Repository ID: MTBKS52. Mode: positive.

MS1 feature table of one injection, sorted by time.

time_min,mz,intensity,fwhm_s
1.48,138.056,1.1e1,4
1.48,120.078,8.1e0,3
1.48,665.116,6.1e0,3
1.49,125.027,6.2e1,5
1.49,141.023,6.0e1,5
1.49,452.009,2.2e1,4
1.49,123.010,2.0e1,5
1.50,113.029,6.7e1,5
1.50,227.023,5.7e1,5
1.50,223.075,1.3e1,2
1.51,130.052,6.7e1,3
1.51,557.120,1.0e1,5
1.52,126.054,2.4e1,3
1.52,138.050,5.7e0,6
1.53,229.160,7.7e1,3
1.53,675.183,1.7e1,4
1.53,175.121,1.6e1,6
1.55,157.011,3.2e1,4
1.56,128.951,1.4e1,8
1.56,113.968,2.6e1,9
1.57,114.974,8.1e0,3
1.57,145.961,6.1e0,3
1.58,202.949,9.3e0,5
1.59,114.074,1.6e1,4
1.59,106.046,5.1e0,4
1.59,117.933,5.1e0,3
1.62,115.037,1.5e1,3
1.62,127.046,2.5e1,4
1.62,113.963,2.5e1,9
1.62,525.216,1.3e1,5
1.63,116.069,1.2e1,3
1.64,119.043,7.1e0,5
1.65,261.056,1.0e1,6
1.66,229.986,9.2e0,5
1.66,156.969,5.1e0,4
1.67,229.156,1.9e1,5
1.67,143.972,1.8e1,5
1.68,136.073,1.0e1,8
1.68,347.980,3.0e0,5
1.69,158.966,4.9e1,8
